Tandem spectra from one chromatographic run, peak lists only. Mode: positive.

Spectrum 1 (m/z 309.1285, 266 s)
Product m/z,relative abundance
147.1166,90
175.1658,113
183.0975,96
194.1238,138
225.1212,124
244.1305,90
265.2319,161
281.0348,110
298.1643,90
309.1308,1000

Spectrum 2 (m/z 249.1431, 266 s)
Product m/z,relative abundance
163.0048,100
175.1212,91
203.0761,88
207.1574,91
209.1111,103
220.0911,112
228.1013,109
229.1135,88
237.9288,100
249.1458,1000

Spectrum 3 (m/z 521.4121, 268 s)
Product m/z,relative abundance
240.2297,500
281.1255,771
415.2487,511
419.2421,641
486.3146,478
501.2870,424
503.2885,478
519.2940,793
519.3352,1000
521.4113,815

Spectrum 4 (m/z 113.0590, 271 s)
Product m/z,relative abundance
113.0245,112
113.0598,1000

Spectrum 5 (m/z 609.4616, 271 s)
Product m/z,relative abundance
181.0314,211
240.2322,1000
241.2368,319
365.1363,476
366.1357,230
369.1900,265
371.2335,240
607.3204,304
607.3538,274
609.4664,686

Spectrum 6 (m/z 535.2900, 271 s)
Product m/z,relative abundance
121.1033,209
153.0919,203
197.1295,198
234.0742,346
265.1026,951
291.1542,264
433.2163,264
533.2693,264
533.3073,1000
535.2923,258

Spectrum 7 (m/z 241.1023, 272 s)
Product m/z,relative abundance
113.0596,1000
128.1096,54
135.1161,55
163.0747,74
169.1098,49
185.0892,52
213.1115,49
227.1289,273
230.0516,52
241.1041,544

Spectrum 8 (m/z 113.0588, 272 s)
Product m/z,relative abundance
76.9684,51
113.0596,1000

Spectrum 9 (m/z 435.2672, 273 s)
Product m/z,relative abundance
131.0861,96
211.1086,96
223.1685,107
242.0969,122
292.1669,99
314.1537,107
336.6714,125
360.2328,107
433.2154,194
435.2714,1000

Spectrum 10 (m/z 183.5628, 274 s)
Product m/z,relative abundance
119.0842,392
123.1164,238
124.9860,392
143.0032,476
161.0132,1000
163.0249,252
166.0234,308
172.0561,881
179.0225,608
181.0609,762

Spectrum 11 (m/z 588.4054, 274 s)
Product m/z,relative abundance
183.1747,38
264.2315,41
266.2473,322
267.2506,103
284.2552,193
285.2638,41
302.2686,1000
303.2710,209
415.2354,38
449.6912,43

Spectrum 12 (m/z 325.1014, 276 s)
Product m/z,relative abundance
80.0615,204
145.0130,240
157.0793,210
185.0676,216
189.0433,204
203.1041,210
207.0577,401
225.0642,216
323.1843,192
325.1027,1000

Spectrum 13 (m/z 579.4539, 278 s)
Product m/z,relative abundance
178.1117,44
240.2313,1000
241.2343,321
242.2385,93
335.1823,93
340.2337,273
341.2358,64
561.3224,53
577.3313,118
579.4588,707

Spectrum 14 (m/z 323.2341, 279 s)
Product m/z,relative abundance
113.0603,163
152.0609,204
153.0325,158
169.0940,158
177.1173,179
215.0737,163
240.2307,1000
241.1371,184
313.1449,194
321.1635,224

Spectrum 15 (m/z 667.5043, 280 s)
Product m/z,relative abundance
183.1701,101
240.2310,1000
240.2873,93
241.2335,196
428.2349,76
428.2830,395
429.2878,130
664.3657,71
665.3596,69
667.5092,878

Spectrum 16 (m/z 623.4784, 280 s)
Product m/z,relative abundance
151.1070,258
183.1755,271
240.2326,801
309.1284,285
384.2585,523
393.2083,265
504.3069,278
621.3176,424
621.4100,324
623.4849,1000

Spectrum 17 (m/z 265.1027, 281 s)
Product m/z,relative abundance
81.0716,156
105.0325,156
145.0925,156
146.1017,210
177.0425,188
183.0897,183
221.0703,199
231.1432,161
240.2310,312
265.1059,1000

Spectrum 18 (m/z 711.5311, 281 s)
Product m/z,relative abundance
132.0937,246
240.2313,1000
241.2322,297
302.2779,211
365.2055,229
411.2879,211
421.2097,263
472.3162,577
693.3842,217
711.5355,983

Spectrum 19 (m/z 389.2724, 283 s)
Product m/z,relative abundance
162.1342,492
171.0996,584
173.1139,631
211.0368,523
240.2318,1000
274.0389,539
304.1475,662
371.2132,508
372.1769,508
387.1877,615

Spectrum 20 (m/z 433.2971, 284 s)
Product m/z,relative abundance
129.0898,434
214.1027,447
240.2324,1000
241.2352,513
245.1397,618
298.1581,500
299.1458,461
341.1997,487
372.1765,461
414.2557,592

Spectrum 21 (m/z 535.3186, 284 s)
Product m/z,relative abundance
184.0729,451
241.1067,282
266.1089,231
269.1657,256
355.6593,231
419.2399,231
432.2636,251
519.3129,226
533.3110,580
535.3233,1000

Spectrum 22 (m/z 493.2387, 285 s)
Product m/z,relative abundance
249.1567,139
251.1599,135
270.0866,155
319.1346,159
348.1351,135
445.6644,139
473.2440,155
491.2794,235
491.3307,311
493.2436,1000

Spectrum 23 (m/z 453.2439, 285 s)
Product m/z,relative abundance
89.0591,171
199.1012,181
240.2312,551
241.2370,346
276.1124,181
330.2528,171
401.9112,210
451.2666,439
451.3261,249
453.2476,1000

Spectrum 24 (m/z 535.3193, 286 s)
Product m/z,relative abundance
121.1010,147
148.1499,198
159.0826,147
208.9498,155
240.2289,198
319.1148,147
469.3027,147
477.2720,163
533.3146,310
535.3210,1000

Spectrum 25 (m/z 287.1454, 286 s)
Product m/z,relative abundance
112.9736,80
113.0597,1000
114.0633,127
126.0733,98
183.1732,74
233.1914,77
237.0144,74
240.2260,80
275.0877,92
285.2944,139

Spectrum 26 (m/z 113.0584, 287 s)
Product m/z,relative abundance
109.5372,338
113.0605,1000

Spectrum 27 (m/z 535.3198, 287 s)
Product m/z,relative abundance
238.1133,150
240.2353,207
333.1716,137
391.1790,127
393.2280,134
498.8488,131
518.3321,178
533.2684,153
533.3088,414
535.3242,1000

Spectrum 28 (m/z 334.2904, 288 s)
Product m/z,relative abundance
165.0428,208
179.1740,226
204.1048,239
226.1326,251
252.1363,214
297.2473,220
316.2829,384
319.1079,208
332.1939,245
334.2929,1000

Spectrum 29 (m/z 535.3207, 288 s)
Product m/z,relative abundance
97.0627,201
183.1112,181
185.0774,181
222.0781,196
232.1252,246
309.1617,186
319.1862,191
336.1931,186
533.3106,382
535.3201,1000

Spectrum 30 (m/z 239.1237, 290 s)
Product m/z,relative abundance
107.0833,92
139.0751,135
155.0296,63
163.0750,150
167.0365,87
177.0900,68
198.0587,48
208.0872,150
239.1240,1000

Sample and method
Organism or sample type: Homo sapiens
Instrument: maXis
Clinical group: healthy
Material: skin swab, lower back
Method: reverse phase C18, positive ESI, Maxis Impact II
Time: Week 4
Project: Lululemon clothes study
Tags: clothes, beauty
MassIVE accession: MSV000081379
